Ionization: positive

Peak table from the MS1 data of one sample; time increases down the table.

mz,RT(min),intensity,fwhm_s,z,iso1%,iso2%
182.971,12.26,4.8e1,7,-,-,-
423.325,12.26,4.3e1,11,-,-,-
141.960,12.29,6.5e1,17,-,-,-
140.994,12.29,3.8e1,11,-,-,-
467.345,12.29,3.6e1,16,-,-,-
366.318,12.30,6.4e1,13,-,-,-
410.338,12.30,7.6e1,25,-,-,-
529.396,12.30,3.9e1,15,-,-,-
454.360,12.32,7.3e1,33,1,35,-
380.322,12.32,3.7e1,3,-,-,-
484.372,12.33,1.4e2,12,-,-,-
440.346,12.33,1.1e2,22,1,29,-
379.295,12.33,6.2e1,4,-,-,-
401.276,12.33,4.3e1,26,-,-,-
115.965,12.33,3.4e1,14,-,-,-
335.273,12.35,6.6e1,29,-,-,-
115.967,12.35,3.4e1,5,-,-,-
379.300,12.39,3.8e1,6,-,-,-
158.003,12.42,8.1e1,57,-,-,-
468.379,12.44,3.7e1,4,-,-,-
498.379,12.46,3.8e1,5,-,-,-
440.347,12.47,7.0e1,46,1,36,-
205.086,12.48,3.6e1,17,-,-,-
468.368,12.50,3.9e1,4,-,-,-
600.443,12.51,3.4e1,7,-,-,-
139.989,12.52,7.0e1,13,-,-,-
279.154,12.53,4.4e1,11,-,-,-
149.954,12.54,4.1e1,20,-,-,-
468.378,12.55,4.1e1,5,-,-,-
140.998,12.56,3.4e1,17,-,-,-
184.984,12.57,7.3e1,53,-,-,-
468.370,12.60,4.4e1,7,-,-,-
113.964,12.63,5.0e1,29,-,-,-
379.301,12.63,3.4e1,21,-,-,-
186.967,12.67,7.8e1,15,-,-,-
512.403,12.69,4.8e1,17,-,-,-
149.952,12.70,3.8e1,14,-,-,-
528.399,12.72,4.9e1,6,-,-,-
143.960,12.72,4.4e1,6,-,-,-
141.985,12.72,3.8e1,9,-,-,-
279.153,12.72,3.7e1,10,-,-,-
396.329,12.72,3.6e1,5,-,-,-
141.962,12.73,5.2e1,7,-,-,-
600.442,12.73,3.9e1,5,-,-,-
223.988,12.73,3.7e1,5,-,-,-
335.272,12.74,4.6e1,15,-,-,-
468.375,12.74,5.0e1,9,-,-,-
140.995,12.75,3.8e1,5,-,-,-
143.963,12.77,5.2e1,5,-,-,-
115.966,12.78,4.0e1,23,-,-,-
149.023,12.79,9.9e1,33,-,-,-
498.387,12.79,3.8e1,25,-,-,-
410.346,12.80,4.1e1,4,-,-,-
600.445,12.80,3.8e1,3,-,-,-
182.964,12.82,5.5e1,4,-,-,-
556.425,12.82,4.9e1,19,-,-,-
512.397,12.83,5.9e1,25,-,-,-
410.339,12.88,4.2e1,3,-,-,-
572.422,12.88,3.4e1,8,-,-,-
154.970,12.89,3.6e1,6,-,-,-
186.970,12.90,6.4e1,8,-,-,-
528.400,12.90,5.0e1,6,-,-,-
468.379,12.93,5.6e1,6,-,-,-
141.986,12.94,4.2e1,9,-,-,-
424.359,12.94,4.2e1,3,-,-,-
396.330,12.95,4.1e1,13,-,-,-
141.959,12.95,3.8e1,3,-,-,-
484.378,12.95,6.4e1,4,-,-,-
410.336,12.97,4.4e1,6,-,-,-
614.470,13.01,3.5e1,7,-,-,-
149.953,13.01,3.9e1,6,-,-,-
140.996,13.04,5.1e1,17,-,-,-
614.454,13.04,4.5e1,6,-,-,-
454.363,13.04,4.1e1,13,-,-,-
113.015,13.04,3.9e1,19,-,-,-
101.070,13.05,5.3e1,57,-,-,-
570.436,13.06,3.7e1,10,-,-,-
186.969,13.11,7.5e1,7,-,-,-
158.960,13.12,6.1e1,8,-,-,-
154.978,13.12,4.4e1,4,-,-,-
468.374,13.12,3.9e1,5,-,-,-
141.983,13.12,4.7e1,5,-,-,-
113.965,13.12,4.2e1,38,-,-,-
153.957,13.14,3.5e1,5,-,-,-
658.486,13.16,3.7e1,22,-,-,-
614.465,13.17,4.8e1,9,-,-,-
556.414,13.17,3.8e1,5,-,-,-
143.963,13.18,5.1e1,4,-,-,-
158.005,13.19,4.9e1,6,-,-,-
396.332,13.20,4.6e1,15,-,-,-
165.982,13.20,3.4e1,9,-,-,-
468.365,13.21,4.9e1,8,-,-,-
182.965,13.22,8.6e1,21,1,15,-
410.341,13.22,4.8e1,14,-,-,-
570.447,13.22,4.5e1,9,-,-,-
380.318,13.22,4.2e1,5,1,34,-
149.954,13.22,3.9e1,4,-,-,-
141.959,13.23,4.9e1,29,-,-,-
512.396,13.23,4.5e1,10,-,-,-
366.320,13.25,3.6e1,14,-,-,-
223.988,13.27,5.3e1,20,-,-,-
141.986,13.27,4.5e1,12,-,-,-
614.455,13.27,3.8e1,6,-,-,-
658.483,13.27,3.7e1,3,-,-,-
186.974,13.28,6.4e1,5,-,-,-
223.986,13.28,5.5e1,13,-,-,-
440.351,13.28,5.5e1,11,-,-,-
512.388,13.28,5.1e1,4,-,-,-
556.420,13.28,3.6e1,4,-,-,-
484.370,13.30,6.1e1,24,-,-,-
570.442,13.34,5.2e1,16,-,-,-
154.967,13.34,3.6e1,8,-,-,-
484.367,13.35,4.8e1,4,-,-,-
153.955,13.37,3.9e1,11,-,-,-
790.552,13.37,3.5e1,12,-,-,-
572.435,13.37,3.4e1,8,-,-,-
140.995,13.39,5.0e1,13,-,-,-
438.368,13.39,4.1e1,3,-,-,-
158.960,13.39,4.1e1,5,-,-,-
614.471,13.39,3.9e1,6,-,-,-
528.396,13.42,5.0e1,6,-,-,-
223.990,13.44,5.1e1,13,-,-,-
498.382,13.45,3.9e1,6,-,-,-
746.539,13.45,3.8e1,9,-,-,-
454.365,13.47,4.3e1,9,-,-,-
512.401,13.47,3.8e1,10,-,-,-
410.348,13.49,6.3e1,20,-,-,-
149.952,13.49,4.1e1,19,-,-,-
366.317,13.49,3.5e1,3,-,-,-
702.512,13.51,4.8e1,12,-,-,-
438.367,13.51,3.8e1,4,-,-,-
512.394,13.52,4.1e1,5,-,-,-
223.986,13.53,5.3e1,9,-,-,-
113.966,13.53,3.5e1,17,-,-,-
440.351,13.54,6.4e1,9,-,-,-
658.485,13.54,5.4e1,15,-,-,-
570.448,13.54,5.1e1,6,-,-,-
335.273,13.54,3.5e1,6,-,-,-
182.965,13.56,8.4e1,9,-,-,-
484.374,13.56,6.7e1,13,-,-,-
366.310,13.56,3.6e1,5,-,-,-
243.883,13.58,3.6e1,12,-,-,-
141.983,13.59,5.9e1,14,-,-,-
438.372,13.61,4.5e1,6,-,-,-
482.394,13.62,5.2e1,11,-,-,-
396.327,13.62,5.0e1,8,-,-,-
528.393,13.64,5.5e1,6,-,-,-
154.973,13.64,4.4e1,7,-,-,-
484.379,13.65,6.9e1,9,-,-,-
454.362,13.65,4.4e1,10,-,-,-
452.393,13.65,3.5e1,5,-,-,-
165.987,13.66,3.7e1,49,-,-,-
639.261,13.67,6.3e1,14,1,38,-
468.381,13.67,4.6e1,6,-,-,-
790.563,13.67,6.8e1,6,-,-,-
243.883,13.68,3.9e1,4,-,-,-
366.310,13.69,3.8e1,6,-,-,-
186.979,13.70,7.3e1,17,-,-,-
834.586,13.70,6.1e1,28,-,-,-
335.273,13.70,3.8e1,3,-,-,-
158.006,13.72,4.3e1,4,-,-,-
436.382,13.72,3.7e1,20,-,-,-
145.953,13.72,3.6e1,6,-,-,-
149.951,13.72,4.0e1,5,-,-,-
241.885,13.72,3.3e1,4,-,-,-
182.961,13.73,9.1e1,5,-,-,-
440.353,13.73,6.2e1,6,-,-,-
394.338,13.73,3.9e1,6,-,-,-
158.963,13.74,5.0e1,9,-,-,-
703.512,13.74,4.3e1,10,-,-,-
454.372,13.75,5.5e1,8,-,-,-
424.363,13.76,6.2e1,20,-,-,-
182.965,13.77,8.7e1,5,-,-,-
149.955,13.77,5.0e1,36,-,-,-
422.368,13.80,3.9e1,5,-,-,-
760.550,13.80,3.5e1,13,-,-,-
526.416,13.81,7.7e1,8,-,-,-
747.537,13.81,5.4e1,12,-,-,-
659.494,13.81,5.0e1,8,-,-,-
154.968,13.81,3.7e1,10,-,-,-
657.266,13.81,3.7e1,6,-,-,-
448.380,13.81,3.5e1,11,-,-,-
556.427,13.82,4.1e1,11,-,-,-
438.384,13.83,6.0e1,8,-,-,-
542.419,13.83,3.3e1,12,-,-,-
572.428,13.83,5.5e1,13,-,-,-
703.518,13.83,4.8e1,4,-,-,-
834.572,13.84,6.1e1,6,-,-,-
145.957,13.84,3.6e1,12,-,-,-
436.388,13.84,3.5e1,6,-,-,-
658.484,13.85,1.1e2,7,-,-,-
141.983,13.85,6.1e1,10,-,-,-
450.396,13.85,4.6e1,11,-,-,-
527.411,13.85,3.5e1,5,-,-,-
113.964,13.85,3.3e1,12,-,-,-
570.445,13.86,8.9e1,5,-,-,-
454.361,13.86,6.0e1,7,-,-,-
482.403,13.86,5.3e1,4,-,-,-
790.560,13.87,8.5e1,32,1,45,-
154.973,13.87,4.2e1,11,-,-,-
140.995,13.88,5.8e1,30,-,-,-
422.363,13.88,3.9e1,11,-,-,-
657.280,13.88,3.4e1,8,-,-,-
141.958,13.89,3.7e1,16,-,-,-
158.963,13.89,4.4e1,5,-,-,-
540.429,13.90,4.6e1,11,-,-,-
498.393,13.90,4.1e1,6,-,-,-
115.966,13.91,4.7e1,63,-,-,-
702.508,13.92,9.5e1,4,-,-,-
186.978,13.92,7.9e1,23,-,-,-
482.389,13.92,7.4e1,3,-,-,-
512.393,13.92,4.7e1,6,-,-,-
408.354,13.92,4.1e1,17,-,-,-
760.558,13.92,3.5e1,5,-,-,-
526.421,13.93,8.3e1,7,-,-,-
791.565,13.93,4.4e1,5,-,-,-
512.400,13.93,4.4e1,24,-,-,-
496.411,13.93,3.8e1,5,-,-,-
716.524,13.93,3.6e1,8,-,-,-
448.376,13.93,3.4e1,15,-,-,-
746.538,13.95,1.0e2,28,1,47,-
408.347,13.95,4.1e1,5,-,-,-
153.957,13.95,3.5e1,6,-,-,-
102.127,13.97,3.9e1,49,-,-,-
468.382,13.98,5.8e1,3,-,-,-
628.490,13.98,3.5e1,9,-,-,-
485.374,13.98,3.4e1,9,-,-,-
145.954,13.99,3.4e1,6,-,-,-
223.987,13.99,8.1e1,29,-,-,-
528.400,13.99,6.7e1,28,-,-,-
527.424,13.99,4.3e1,6,-,-,-
452.388,14.00,8.0e1,5,-,-,-
571.447,14.00,4.7e1,6,-,-,-
702.513,14.01,1.2e2,29,1,46,-
454.368,14.01,6.0e1,10,-,-,-
149.950,14.01,3.3e1,5,-,-,-
438.379,14.02,8.4e1,11,-,-,-
747.534,14.03,4.6e1,5,-,-,-
142.991,14.03,3.4e1,34,-,-,-
482.394,14.04,8.3e1,11,1,37,-
498.393,14.04,5.1e1,9,-,-,-
614.466,14.05,1.4e2,58,-,-,-
421.339,14.05,3.6e1,11,-,-,-
377.316,14.05,3.5e1,13,-,-,-
659.494,14.05,5.7e1,33,-,-,-
464.416,14.05,4.0e1,4,-,-,-
154.965,14.05,3.5e1,6,-,-,-
439.379,14.06,4.1e1,3,-,-,-
540.438,14.07,4.7e1,3,-,-,-
658.489,14.09,1.4e2,57,-,-,-
834.588,14.09,4.6e1,5,-,-,-
466.416,14.09,4.0e1,5,-,-,-
716.529,14.09,3.4e1,9,-,-,-
243.882,14.10,4.8e1,20,-,-,-
438.379,14.10,9.8e1,5,-,-,-
436.382,14.10,4.6e1,15,-,-,-
628.474,14.10,4.1e1,3,-,-,-
760.546,14.10,3.6e1,18,-,-,-
424.369,14.11,6.9e1,19,-,-,-
448.384,14.11,3.9e1,12,-,-,-
484.371,14.12,8.1e1,5,-,-,-
531.368,14.12,3.3e1,8,-,-,-
672.502,14.13,3.8e1,3,-,-,-
335.274,14.14,4.1e1,8,-,-,-
616.463,14.14,3.6e1,4,-,-,-
526.416,14.15,1.4e2,33,-,-,-
424.365,14.15,8.2e1,5,-,-,-
512.405,14.15,5.2e1,11,-,-,-
141.984,14.16,7.1e1,13,-,-,-
702.514,14.16,1.1e2,33,-,-,-
571.451,14.16,5.6e1,8,-,-,-
747.539,14.16,3.7e1,5,-,-,-
377.320,14.16,3.4e1,8,-,-,-
572.427,14.17,6.8e1,10,-,-,-
615.468,14.18,6.7e1,17,-,-,-
426.402,14.18,5.0e1,9,-,-,-
512.391,14.18,4.2e1,4,-,-,-
628.490,14.18,4.2e1,5,-,-,-
542.417,14.18,4.2e1,9,-,-,-
716.522,14.18,3.8e1,4,-,-,-
412.378,14.18,3.6e1,5,-,-,-
438.385,14.19,1.0e2,11,1,32,-
527.417,14.19,5.0e1,11,-,-,-
158.965,14.19,3.9e1,5,-,-,-
149.954,14.19,3.5e1,9,-,-,-
540.433,14.20,5.1e1,7,-,-,-
356.381,14.20,4.8e1,14,-,-,-
115.965,14.20,4.7e1,31,-,-,-
616.441,14.20,3.5e1,2,-,-,-
528.408,14.21,7.0e1,5,-,-,-
662.214,14.21,4.1e1,17,-,-,-
834.571,14.21,3.7e1,8,-,-,-
494.456,14.21,3.5e1,14,-,-,-
380.321,14.21,3.4e1,12,-,-,-
746.537,14.22,7.2e1,36,-,-,-
572.437,14.22,6.5e1,13,-,-,-
454.362,14.22,6.1e1,9,-,-,-
490.423,14.22,3.9e1,9,-,-,-
474.391,14.22,3.7e1,7,-,-,-
396.335,14.22,3.6e1,6,-,-,-
571.445,14.23,5.6e1,15,-,-,-
465.384,14.23,5.1e1,6,-,-,-
422.366,14.23,4.7e1,14,-,-,-
464.412,14.24,6.5e1,11,-,-,-
144.982,14.24,3.8e1,29,-,-,-
553.412,14.24,3.3e1,6,-,-,-
482.395,14.25,1.2e2,16,-,-,-
487.356,14.25,4.5e1,5,-,-,-
421.341,14.25,4.1e1,4,-,-,-
453.410,14.25,4.1e1,5,-,-,-
478.422,14.26,5.0e1,16,-,-,-
703.508,14.26,5.0e1,4,-,-,-
615.461,14.26,4.8e1,7,-,-,-
243.883,14.26,4.7e1,9,-,-,-
460.374,14.26,3.7e1,8,-,-,-
483.388,14.26,3.5e1,3,-,-,-
480.439,14.26,3.4e1,7,-,-,-
661.209,14.27,8.8e1,18,-,-,-
540.439,14.27,5.0e1,5,-,-,-
142.988,14.27,3.4e1,5,-,-,-
439.385,14.27,4.3e1,11,-,-,-
496.408,14.28,6.8e1,14,-,-,-
466.416,14.28,6.2e1,9,-,-,-
394.339,14.28,3.7e1,13,-,-,-
223.987,14.29,8.1e1,21,-,-,-
424.372,14.29,6.8e1,6,-,-,-
422.361,14.29,4.4e1,5,-,-,-
542.428,14.29,4.3e1,3,-,-,-
377.317,14.30,3.5e1,4,-,-,-
186.984,14.31,5.8e1,4,-,-,-
491.429,14.31,3.4e1,10,-,-,-
141.987,14.32,5.1e1,5,-,-,-
520.474,14.32,3.7e1,8,-,-,-
703.519,14.32,3.6e1,5,1,56,-
478.430,14.32,5.9e1,7,-,-,-
542.416,14.32,4.4e1,3,-,-,-
556.445,14.32,4.4e1,5,-,-,-
438.380,14.33,1.2e2,4,-,-,-
462.395,14.33,5.1e1,15,-,-,-
468.373,14.33,4.3e1,7,-,-,-
143.961,14.34,8.9e1,45,-,-,-
465.400,14.34,5.2e1,5,-,-,-
540.429,14.34,5.1e1,4,-,-,-
498.394,14.34,5.1e1,13,-,-,-
379.298,14.34,3.6e1,6,-,-,-
451.390,14.34,3.4e1,4,-,-,-
659.485,14.35,5.1e1,4,-,-,-
440.344,14.36,6.2e1,7,-,-,-
408.350,14.36,6.2e1,6,-,-,-
186.979,14.37,7.8e1,6,-,-,-
571.444,14.37,5.1e1,3,-,-,-
524.493,14.37,3.6e1,9,-,-,-
436.377,14.38,4.8e1,8,-,-,-
600.467,14.38,4.5e1,5,-,-,-
534.480,14.38,3.7e1,8,-,-,-
656.271,14.38,3.7e1,4,-,-,-
616.454,14.38,3.7e1,6,-,-,-
462.398,14.39,5.9e1,13,-,-,-
396.325,14.39,5.5e1,5,-,-,-
502.422,14.39,4.1e1,10,-,-,-
488.409,14.39,3.8e1,4,-,-,-
536.507,14.40,4.5e1,4,-,-,-
422.365,14.40,4.3e1,6,-,-,-
485.378,14.40,3.7e1,7,-,-,-
440.410,14.41,6.7e1,13,-,-,-
424.366,14.41,6.4e1,4,-,-,-
522.482,14.41,4.2e1,4,-,-,-
439.393,14.42,4.4e1,9,-,-,-
571.449,14.43,4.6e1,9,-,-,-
408.355,14.43,6.5e1,21,-,-,-
615.478,14.43,4.7e1,6,-,-,-
401.284,14.43,4.2e1,5,-,-,-
790.574,14.43,4.1e1,5,-,-,-
412.380,14.43,3.7e1,16,-,-,-
182.961,14.44,9.5e1,6,-,-,-
496.434,14.44,7.8e1,3,-,-,-
564.521,14.44,4.5e1,6,-,-,-
520.464,14.44,3.6e1,4,-,-,-
504.439,14.45,4.9e1,16,-,-,-
144.984,14.45,4.1e1,6,-,-,-
450.399,14.46,6.1e1,6,-,-,-
556.440,14.46,5.8e1,8,-,-,-
628.498,14.46,5.3e1,6,-,-,-
540.420,14.46,5.2e1,8,1,46,-
422.356,14.46,4.7e1,5,-,-,-
451.390,14.46,4.5e1,17,-,-,-
508.470,14.46,4.3e1,16,-,-,-
516.435,14.46,4.2e1,4,-,-,-
482.395,14.47,9.0e1,4,-,-,-
655.257,14.47,6.0e1,13,-,-,-
423.330,14.48,3.5e1,4,-,-,-
424.367,14.49,6.9e1,6,-,-,-
512.402,14.49,5.6e1,10,-,-,-
564.531,14.49,4.9e1,17,-,-,-
488.401,14.49,4.5e1,6,-,-,-
428.412,14.49,3.7e1,3,-,-,-
379.300,14.49,3.7e1,7,-,-,-
366.313,14.50,5.4e1,16,-,-,-
144.981,14.51,3.7e1,9,-,-,-
703.518,14.51,3.5e1,16,-,-,-
